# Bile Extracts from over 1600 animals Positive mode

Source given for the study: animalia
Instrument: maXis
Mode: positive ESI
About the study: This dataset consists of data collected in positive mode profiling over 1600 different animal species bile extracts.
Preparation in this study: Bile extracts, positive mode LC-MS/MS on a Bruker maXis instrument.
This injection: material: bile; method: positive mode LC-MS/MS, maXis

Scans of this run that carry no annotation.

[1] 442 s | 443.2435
275.057 [4]; 327.190 [3]; 328.196 [5]; 329.205 [3]; 342.216 [17]; 343.218 [3]; 345.164 [3]; 375.194 [3]; 387.211 [6]; 401.195 [53]; 402.196 [10]; 403.202 [4]; 441.244 [3]; 443.243 [100]

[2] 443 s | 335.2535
107.088 [1]; 121.030 [5]; 149.024 [100]; 150.027 [12]; 151.028 [1]; 167.036 [2]; 193.120 [1]; 293.210 [2]; 333.272 [1]; 335.255 [15]

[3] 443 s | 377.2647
275.127 [3]; 277.103 [4]; 319.150 [12]; 320.148 [2]; 333.165 [45]; 334.171 [10]; 335.152 [4]; 335.218 [12]; 336.220 [3]; 337.236 [2]; 375.212 [100]; 375.286 [10]; 375.380 [3]; 377.265 [40]

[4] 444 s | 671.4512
181.027 [33]; 189.031 [9]; 283.109 [12]; 313.120 [27]; 335.254 [100]; 336.256 [18]; 337.233 [20]; 357.201 [40]; 369.180 [65]; 370.186 [15]; 557.206 [21]; 613.267 [38]; 614.270 [12]; 669.331 [31]

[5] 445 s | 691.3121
333.164 [1]; 335.255 [3]; 336.252 [1]; 337.234 [1]; 357.202 [11]; 358.204 [3]; 359.215 [1]; 375.213 [7]; 375.285 [1]; 376.214 [3]; 377.264 [4]; 378.263 [1]; 379.275 [1]; 691.312 [100]

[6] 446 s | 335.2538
107.053 [2]; 107.086 [1]; 121.032 [5]; 133.107 [1]; 149.023 [100]; 150.027 [13]; 167.032 [3]; 175.107 [2]; 292.224 [2]; 293.204 [5]; 333.214 [2]; 333.272 [7]; 333.335 [3]; 335.252 [31]

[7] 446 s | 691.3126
335.253 [3]; 337.108 [1]; 357.199 [9]; 358.208 [2]; 365.135 [2]; 375.214 [11]; 375.283 [2]; 376.214 [4]; 377.219 [3]; 377.263 [6]; 378.274 [1]; 379.276 [1]; 391.275 [2]; 691.313 [100]

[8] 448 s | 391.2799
153.074 [3]; 237.107 [2]; 251.043 [10]; 265.139 [6]; 291.175 [2]; 349.232 [24]; 350.251 [3]; 351.211 [4]; 352.236 [2]; 388.393 [5]; 389.299 [11]; 389.356 [3]; 389.394 [9]; 391.280 [100]

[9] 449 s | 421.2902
102.987 [10]; 120.997 [5]; 183.068 [4]; 247.127 [6]; 262.153 [9]; 335.181 [7]; 337.203 [8]; 377.230 [29]; 378.236 [6]; 379.242 [29]; 380.247 [8]; 381.211 [5]; 419.283 [55]; 421.290 [100]

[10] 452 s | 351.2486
149.024 [47]; 153.055 [11]; 181.046 [5]; 191.110 [7]; 209.118 [100]; 210.125 [7]; 237.112 [40]; 255.120 [6]; 263.163 [11]; 291.156 [22]; 309.168 [17]; 309.200 [14]; 349.268 [12]; 351.250 [54]

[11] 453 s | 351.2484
121.031 [6]; 121.104 [7]; 149.024 [78]; 150.026 [9]; 153.056 [18]; 191.109 [15]; 209.118 [100]; 210.122 [11]; 237.112 [33]; 263.164 [15]; 291.160 [17]; 309.204 [7]; 349.271 [12]; 351.248 [27]

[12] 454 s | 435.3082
105.002 [4]; 203.069 [7]; 221.077 [2]; 283.268 [2]; 351.214 [7]; 377.236 [3]; 391.241 [3]; 393.261 [39]; 394.262 [10]; 395.240 [10]; 433.239 [2]; 433.283 [5]; 433.329 [9]; 435.307 [100]

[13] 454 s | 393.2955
95.090 [2]; 251.054 [1]; 265.140 [4]; 267.124 [1]; 333.239 [1]; 349.237 [3]; 350.231 [1]; 351.179 [2]; 351.250 [17]; 352.248 [4]; 353.259 [1]; 391.203 [2]; 391.280 [12]; 393.295 [100]

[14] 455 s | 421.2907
247.131 [15]; 262.152 [16]; 300.196 [36]; 317.169 [16]; 319.151 [20]; 335.183 [26]; 337.192 [8]; 360.252 [17]; 377.228 [73]; 378.229 [21]; 379.243 [47]; 380.247 [10]; 419.274 [100]; 421.291 [92]

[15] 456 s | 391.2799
265.144 [6]; 283.269 [2]; 290.173 [4]; 333.142 [2]; 335.143 [3]; 349.172 [2]; 349.232 [21]; 350.241 [3]; 351.248 [6]; 352.237 [2]; 388.369 [1]; 389.298 [16]; 389.388 [2]; 391.279 [100]

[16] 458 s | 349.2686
149.024 [100]; 150.026 [7]; 235.168 [5]; 253.105 [7]; 263.162 [16]; 281.175 [24]; 291.159 [11]; 302.285 [6]; 305.177 [6]; 307.227 [10]; 309.173 [7]; 323.218 [12]; 347.290 [16]; 349.271 [86]

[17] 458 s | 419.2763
247.129 [9]; 262.152 [15]; 317.171 [16]; 319.151 [22]; 320.157 [6]; 335.181 [18]; 336.186 [7]; 337.202 [9]; 377.229 [73]; 378.227 [17]; 379.246 [22]; 380.249 [7]; 417.301 [10]; 419.279 [100]

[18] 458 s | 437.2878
175.151 [4]; 295.176 [10]; 334.209 [7]; 351.214 [12]; 352.215 [4]; 353.196 [4]; 393.259 [59]; 394.259 [14]; 395.240 [32]; 396.230 [5]; 397.239 [4]; 434.324 [8]; 435.307 [100]; 437.293 [79]

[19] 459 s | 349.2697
121.034 [8]; 149.024 [88]; 150.029 [9]; 207.103 [13]; 225.115 [16]; 235.168 [8]; 263.166 [16]; 267.153 [9]; 281.168 [41]; 307.214 [9]; 323.213 [18]; 347.255 [9]; 347.290 [15]; 349.267 [100]

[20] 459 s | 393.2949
151.147 [3]; 265.140 [14]; 279.199 [10]; 290.174 [4]; 335.144 [6]; 349.236 [14]; 350.235 [5]; 351.158 [4]; 351.220 [13]; 351.248 [18]; 352.254 [3]; 391.186 [5]; 391.284 [52]; 393.296 [100]

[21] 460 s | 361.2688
95.082 [9]; 109.104 [10]; 135.119 [8]; 149.023 [11]; 285.280 [8]; 302.209 [15]; 319.221 [27]; 341.311 [14]; 342.315 [9]; 359.240 [29]; 359.290 [17]; 359.336 [12]; 359.376 [9]; 361.270 [100]

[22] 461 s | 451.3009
155.069 [1]; 217.115 [2]; 349.208 [2]; 365.233 [4]; 367.211 [4]; 395.238 [1]; 407.275 [11]; 408.275 [4]; 409.179 [3]; 409.252 [35]; 410.258 [6]; 420.432 [2]; 449.320 [32]; 451.302 [100]

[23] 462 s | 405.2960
137.134 [3]; 179.073 [1]; 184.077 [4]; 223.102 [1]; 347.263 [2]; 351.154 [2]; 363.247 [19]; 364.230 [1]; 364.258 [2]; 365.228 [3]; 402.408 [5]; 403.315 [9]; 403.413 [7]; 405.295 [100]

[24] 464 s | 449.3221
315.230 [1]; 365.230 [5]; 366.223 [2]; 367.210 [1]; 405.289 [2]; 406.241 [1]; 407.276 [27]; 408.282 [8]; 409.256 [4]; 446.418 [1]; 447.192 [1]; 447.243 [1]; 447.342 [11]; 449.322 [100]

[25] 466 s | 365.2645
95.091 [3]; 121.029 [5]; 148.976 [2]; 149.025 [90]; 150.028 [9]; 167.034 [4]; 267.152 [2]; 280.147 [2]; 321.228 [2]; 323.218 [13]; 324.224 [3]; 363.214 [2]; 363.284 [15]; 365.263 [100]

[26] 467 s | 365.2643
107.089 [3]; 121.026 [3]; 121.105 [2]; 135.115 [2]; 149.023 [100]; 150.026 [9]; 151.031 [1]; 159.121 [1]; 167.037 [4]; 247.242 [2]; 323.174 [3]; 323.219 [5]; 363.278 [14]; 365.266 [42]

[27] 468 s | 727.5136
363.285 [19]; 364.288 [4]; 365.134 [27]; 365.264 [100]; 366.138 [7]; 366.269 [23]; 367.276 [5]; 367.317 [2]; 375.212 [14]; 376.215 [3]; 385.234 [65]; 386.236 [16]; 389.299 [3]; 405.296 [3]

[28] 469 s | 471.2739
109.103 [2]; 193.084 [3]; 275.023 [2]; 275.058 [4]; 359.181 [4]; 415.215 [2]; 429.224 [46]; 430.178 [3]; 430.226 [9]; 431.231 [3]; 468.316 [2]; 469.320 [4]; 469.355 [5]; 471.274 [100]

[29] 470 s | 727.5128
251.124 [7]; 287.126 [4]; 363.251 [39]; 364.253 [10]; 365.135 [19]; 365.264 [67]; 366.138 [5]; 366.268 [16]; 367.275 [5]; 375.214 [11]; 385.233 [100]; 386.236 [25]; 387.240 [4]; 389.302 [3]

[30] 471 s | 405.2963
139.004 [2]; 225.155 [1]; 251.119 [1]; 264.280 [1]; 361.308 [1]; 363.249 [23]; 364.217 [1]; 364.254 [3]; 365.211 [2]; 365.258 [4]; 402.405 [3]; 403.316 [15]; 403.410 [2]; 405.297 [100]
